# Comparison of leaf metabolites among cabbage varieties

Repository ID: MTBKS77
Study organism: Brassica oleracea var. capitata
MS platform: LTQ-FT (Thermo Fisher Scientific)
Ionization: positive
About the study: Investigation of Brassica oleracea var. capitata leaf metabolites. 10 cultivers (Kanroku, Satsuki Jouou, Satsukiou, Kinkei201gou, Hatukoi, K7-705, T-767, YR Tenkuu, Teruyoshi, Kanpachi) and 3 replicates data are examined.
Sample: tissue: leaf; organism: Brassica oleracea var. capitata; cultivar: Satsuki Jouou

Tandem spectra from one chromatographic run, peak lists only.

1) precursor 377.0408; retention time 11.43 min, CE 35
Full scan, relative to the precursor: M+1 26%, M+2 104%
307.9586 : 30 | 309.0503 : 100

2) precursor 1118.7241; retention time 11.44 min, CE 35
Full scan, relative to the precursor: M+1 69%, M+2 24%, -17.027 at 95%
668.1985 : 100

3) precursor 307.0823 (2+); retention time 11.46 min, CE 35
130.0746 : 92 | 131.0865 : 4 | 231.1076 : 3 | 242.5914 : 23 | 243.2220 : 5 | 244.1758 : 2 | 246.8989 : 3 | 269.7376 : 36 | 275.5706 : 39 | 276.1998 : 7 | 298.6066 : 100 | 355.1039 : 97 | 356.1796 : 7 | 381.0345 : 7 | 409.1935 : 11 | 484.0464 : 57 | 485.1428 : 9 | 538.1318 : 15

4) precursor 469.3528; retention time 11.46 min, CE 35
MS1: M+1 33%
153.1501 : 10 | 184.0348 : 7 | 241.1763 : 26 | 306.8745 : 23 | 333.1608 : 68 | 340.3259 : 56 | 349.0060 : 27 | 353.3151 : 33 | 371.1896 : 22 | 372.2010 : 22 | 377.0480 : 45 | 406.7924 : 14 | 424.8139 : 64 | 450.9179 : 100

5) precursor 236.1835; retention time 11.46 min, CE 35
87.9326 : 4 | 159.1038 : 20 | 166.1937 : 100 | 203.7645 : 6 | 218.1685 : 58 | 219.1292 : 5

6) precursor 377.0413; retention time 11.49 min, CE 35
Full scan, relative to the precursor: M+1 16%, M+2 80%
308.0630 : 33 | 308.9828 : 100

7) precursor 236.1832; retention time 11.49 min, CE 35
122.0855 : 10 | 124.1419 : 4 | 147.0400 : 2 | 152.0288 : 3 | 159.1213 : 15 | 166.1716 : 100 | 169.1078 : 8 | 172.0752 : 6 | 180.2164 : 54 | 192.1014 : 2 | 195.0725 : 8 | 213.0487 : 3 | 218.0857 : 89 | 220.1824 : 7 | 227.1828 : 12 | 227.9226 : 32

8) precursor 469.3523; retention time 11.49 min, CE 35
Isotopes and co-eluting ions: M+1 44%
241.2390 : 13 | 291.0256 : 10 | 295.1669 : 31 | 306.8330 : 15 | 324.1261 : 31 | 333.3284 : 22 | 337.9319 : 17 | 339.8538 : 14 | 345.1379 : 29 | 347.2118 : 38 | 354.0861 : 12 | 357.3127 : 13 | 423.0128 : 12 | 432.3140 : 17 | 433.5296 : 33 | 434.8488 : 13 | 450.8505 : 100 | 452.3648 : 30

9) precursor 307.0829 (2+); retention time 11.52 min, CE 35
130.0969 : 84 | 230.9172 : 3 | 242.7836 : 43 | 244.1633 : 3 | 260.9777 : 3 | 269.6123 : 36 | 270.2369 : 5 | 275.6431 : 63 | 279.9138 : 3 | 298.6423 : 98 | 355.1012 : 100 | 356.2065 : 8 | 381.0284 : 6 | 409.2063 : 13 | 466.1706 : 3 | 484.1008 : 67 | 485.2798 : 9 | 538.0838 : 13

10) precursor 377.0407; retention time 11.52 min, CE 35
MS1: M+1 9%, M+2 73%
308.0137 : 31 | 308.9756 : 100

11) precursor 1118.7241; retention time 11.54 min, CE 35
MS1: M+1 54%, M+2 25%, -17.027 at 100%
795.4466 : 100

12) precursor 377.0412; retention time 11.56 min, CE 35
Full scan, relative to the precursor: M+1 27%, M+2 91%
307.9789 : 32 | 308.9938 : 100

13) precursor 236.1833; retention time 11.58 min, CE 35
114.9586 : 5 | 162.1154 : 4 | 166.1046 : 80 | 172.0691 : 3 | 179.1273 : 14 | 180.1938 : 42 | 192.0161 : 2 | 193.0345 : 6 | 200.0152 : 5 | 207.9110 : 12 | 211.1513 : 7 | 218.1679 : 100 | 221.1291 : 2

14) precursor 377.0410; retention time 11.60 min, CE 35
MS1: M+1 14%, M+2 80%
308.0089 : 30 | 308.9995 : 100

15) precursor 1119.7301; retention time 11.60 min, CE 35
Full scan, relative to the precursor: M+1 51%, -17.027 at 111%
359.7917 : 12 | 505.6177 : 31 | 915.0841 : 42 | 963.9330 : 34 | 1087.0029 : 68 | 1091.7031 : 100

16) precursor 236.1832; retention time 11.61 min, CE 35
90.0834 : 12 | 166.1650 : 29 | 167.0503 : 4 | 179.2007 : 5 | 189.9240 : 4 | 195.1866 : 6 | 208.2238 : 21 | 213.0358 : 14 | 218.1271 : 100 | 219.9666 : 3 | 221.1820 : 8

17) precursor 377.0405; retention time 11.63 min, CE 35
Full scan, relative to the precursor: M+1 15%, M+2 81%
307.9673 : 32 | 308.9518 : 100

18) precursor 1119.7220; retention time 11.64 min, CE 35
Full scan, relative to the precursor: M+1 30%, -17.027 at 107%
1009.6580 : 100

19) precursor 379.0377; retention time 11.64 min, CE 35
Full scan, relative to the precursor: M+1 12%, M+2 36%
310.0110 : 31 | 310.9855 : 100

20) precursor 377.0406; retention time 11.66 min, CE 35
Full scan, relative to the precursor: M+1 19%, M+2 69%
307.9581 : 34 | 308.9687 : 100

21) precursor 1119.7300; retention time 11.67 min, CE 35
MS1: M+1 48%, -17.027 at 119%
501.1609 : 18 | 654.6468 : 100 | 846.0690 : 28 | 859.5922 : 31 | 962.9066 : 89 | 1089.5522 : 54

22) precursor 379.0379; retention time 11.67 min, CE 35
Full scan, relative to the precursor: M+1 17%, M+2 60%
310.0145 : 29 | 310.9777 : 100

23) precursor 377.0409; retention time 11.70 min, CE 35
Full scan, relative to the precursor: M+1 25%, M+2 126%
308.0291 : 39 | 309.0087 : 100

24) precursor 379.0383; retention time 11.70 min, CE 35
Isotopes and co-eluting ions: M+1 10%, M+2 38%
310.0507 : 35 | 310.9724 : 100

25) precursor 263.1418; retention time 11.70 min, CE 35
86.1155 : 9 | 132.1311 : 100 | 217.0736 : 2

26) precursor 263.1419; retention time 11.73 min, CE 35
132.1181 : 100

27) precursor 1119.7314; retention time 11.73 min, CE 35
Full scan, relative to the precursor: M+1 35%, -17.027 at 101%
654.7711 : 100 | 690.5730 : 94 | 1090.5400 : 22

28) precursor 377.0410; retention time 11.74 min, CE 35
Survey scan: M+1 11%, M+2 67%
307.9879 : 33 | 308.9677 : 100

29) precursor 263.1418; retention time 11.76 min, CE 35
86.2232 : 8 | 132.1258 : 100

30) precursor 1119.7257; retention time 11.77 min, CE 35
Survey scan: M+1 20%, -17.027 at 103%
1073.9448 : 100

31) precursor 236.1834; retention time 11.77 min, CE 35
86.1252 : 100 | 87.1196 : 62 | 218.1581 : 10

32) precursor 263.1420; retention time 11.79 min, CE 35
132.1135 : 100

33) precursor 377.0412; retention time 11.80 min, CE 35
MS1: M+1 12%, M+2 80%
307.9818 : 28 | 308.9467 : 100

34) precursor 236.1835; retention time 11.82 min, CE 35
101.9193 : 4 | 166.1357 : 16 | 178.9995 : 3 | 182.1443 : 4 | 190.1387 : 5 | 192.0819 : 6 | 194.2015 : 3 | 199.8901 : 3 | 204.1067 : 2 | 218.0618 : 100

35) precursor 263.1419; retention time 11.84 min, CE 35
132.1055 : 100

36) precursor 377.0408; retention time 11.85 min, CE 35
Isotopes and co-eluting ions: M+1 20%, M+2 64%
307.9760 : 29 | 308.9810 : 100

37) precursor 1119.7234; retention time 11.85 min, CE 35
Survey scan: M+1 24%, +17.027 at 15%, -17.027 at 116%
836.6604 : 8 | 1078.3998 : 100 | 1092.5637 : 24

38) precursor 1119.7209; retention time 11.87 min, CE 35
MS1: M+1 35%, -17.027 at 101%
927.3756 : 77 | 1084.8035 : 100 | 1101.1646 : 85

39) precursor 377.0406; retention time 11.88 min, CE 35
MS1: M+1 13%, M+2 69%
307.9747 : 29 | 308.9919 : 100

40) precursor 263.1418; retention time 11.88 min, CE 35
132.1759 : 100 | 245.1279 : 5

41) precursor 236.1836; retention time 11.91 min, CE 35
120.1451 : 5 | 159.1130 : 3 | 166.0961 : 26 | 167.0296 : 2 | 200.0791 : 5 | 208.0336 : 2 | 218.1534 : 100 | 219.0756 : 10

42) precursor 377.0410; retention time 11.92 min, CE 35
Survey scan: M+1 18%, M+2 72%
307.9716 : 36 | 308.9749 : 100

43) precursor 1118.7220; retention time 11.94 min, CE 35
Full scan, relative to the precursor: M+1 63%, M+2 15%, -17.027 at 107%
606.2389 : 100

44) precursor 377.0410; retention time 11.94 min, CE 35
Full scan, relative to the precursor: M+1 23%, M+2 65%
307.9763 : 31 | 309.0063 : 100

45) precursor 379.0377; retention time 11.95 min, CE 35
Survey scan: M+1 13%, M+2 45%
309.9924 : 29 | 310.9676 : 100

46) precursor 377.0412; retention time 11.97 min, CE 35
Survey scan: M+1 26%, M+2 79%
307.9821 : 34 | 308.9571 : 100

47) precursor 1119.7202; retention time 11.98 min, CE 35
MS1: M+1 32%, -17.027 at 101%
777.5446 : 38 | 785.6830 : 71 | 963.7228 : 33 | 1100.9208 : 100

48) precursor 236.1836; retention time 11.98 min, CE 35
90.0769 : 3 | 158.9823 : 4 | 165.9517 : 18 | 218.2153 : 100

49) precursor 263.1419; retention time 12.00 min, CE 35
86.1859 : 8 | 132.1204 : 100

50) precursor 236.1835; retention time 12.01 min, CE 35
86.1178 : 100 | 218.1982 : 12

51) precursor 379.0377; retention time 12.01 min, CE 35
309.9328 : 33 | 310.9357 : 100

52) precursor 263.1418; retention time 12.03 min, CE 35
86.1741 : 7 | 132.1109 : 100

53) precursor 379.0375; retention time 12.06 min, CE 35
309.9937 : 31 | 310.9650 : 100

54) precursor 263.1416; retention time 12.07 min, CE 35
86.2123 : 8 | 132.1288 : 100

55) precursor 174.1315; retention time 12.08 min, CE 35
102.0179 : 9 | 118.1510 : 19 | 128.1416 : 28 | 131.1708 : 4 | 144.1765 : 4 | 154.0625 : 5 | 156.1131 : 100 | 159.0791 : 9

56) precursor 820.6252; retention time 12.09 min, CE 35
667.4327 : 19 | 680.7167 : 36 | 681.3933 : 43 | 682.1603 : 17 | 737.0742 : 29 | 737.8326 : 53 | 738.4610 : 17 | 739.0794 : 15 | 757.5702 : 13 | 778.6577 : 48 | 779.5045 : 52 | 787.0159 : 28 | 788.1245 : 100 | 797.4617 : 17 | 798.8864 : 28 | 802.6212 : 22 | 803.8228 : 15 | 811.3362 : 33

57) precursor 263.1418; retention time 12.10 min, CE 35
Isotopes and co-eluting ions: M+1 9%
86.1362 : 8 | 132.1271 : 100

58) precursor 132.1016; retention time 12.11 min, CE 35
86.1667 : 100

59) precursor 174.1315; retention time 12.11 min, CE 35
109.1434 : 3 | 114.1310 : 17 | 120.1193 : 4 | 128.0247 : 28 | 130.1155 : 9 | 132.1186 : 28 | 133.1543 : 7 | 142.0247 : 21 | 143.9779 : 6 | 145.9762 : 13 | 150.9882 : 4 | 156.1607 : 96 | 157.1531 : 100 | 164.8344 : 10 | 171.9112 : 9

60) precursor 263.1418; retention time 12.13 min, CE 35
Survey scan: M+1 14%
86.1779 : 9 | 132.1458 : 100

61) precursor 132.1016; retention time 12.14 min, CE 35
86.1084 : 100

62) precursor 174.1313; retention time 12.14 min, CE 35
117.9736 : 6 | 128.1729 : 23 | 132.0833 : 18 | 133.0659 : 4 | 140.0964 : 3 | 141.9935 : 18 | 144.9199 : 6 | 153.0776 : 2 | 154.1593 : 4 | 156.0698 : 100 | 159.1369 : 2 | 165.1555 : 9 | 165.8101 : 2

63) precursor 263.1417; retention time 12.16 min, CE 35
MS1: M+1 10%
86.2089 : 9 | 132.1365 : 100

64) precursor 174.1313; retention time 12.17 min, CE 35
104.0697 : 4 | 114.1380 : 22 | 122.8619 : 5 | 139.1766 : 3 | 142.1428 : 14 | 143.0096 : 3 | 145.1553 : 3 | 151.1394 : 6 | 156.0414 : 99 | 157.0749 : 100 | 157.8564 : 3 | 159.1638 : 3

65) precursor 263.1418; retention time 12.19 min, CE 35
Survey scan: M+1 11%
86.1734 : 9 | 132.0886 : 100

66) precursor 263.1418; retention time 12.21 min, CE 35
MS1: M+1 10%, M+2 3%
108.9774 : 4 | 115.1575 : 6 | 132.9207 : 7 | 134.1147 : 7 | 163.0472 : 11 | 170.0345 : 7 | 187.2102 : 14 | 199.1702 : 12 | 217.2565 : 39 | 221.9300 : 100 | 227.1494 : 38 | 244.9859 : 79 | 246.0065 : 5

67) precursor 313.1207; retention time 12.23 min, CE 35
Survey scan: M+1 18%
165.0455 : 2 | 182.1185 : 100

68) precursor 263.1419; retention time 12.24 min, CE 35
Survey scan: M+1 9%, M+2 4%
86.1888 : 8 | 132.0896 : 100

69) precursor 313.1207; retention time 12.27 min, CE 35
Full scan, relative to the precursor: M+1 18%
165.1844 : 3 | 182.0886 : 100

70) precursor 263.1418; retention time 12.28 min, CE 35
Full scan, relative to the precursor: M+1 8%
86.1584 : 8 | 132.1345 : 100

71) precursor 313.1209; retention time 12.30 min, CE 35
165.0608 : 3 | 182.0897 : 100 | 247.0702 : 2 | 285.0972 : 4 | 294.9459 : 3

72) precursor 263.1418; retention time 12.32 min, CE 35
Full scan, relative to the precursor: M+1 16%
86.2571 : 7 | 132.1144 : 100

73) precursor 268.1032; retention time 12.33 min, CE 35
136.0405 : 100

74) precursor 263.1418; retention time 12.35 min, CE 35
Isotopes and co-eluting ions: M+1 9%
132.1042 : 100 | 217.1603 : 11 | 245.0359 : 2
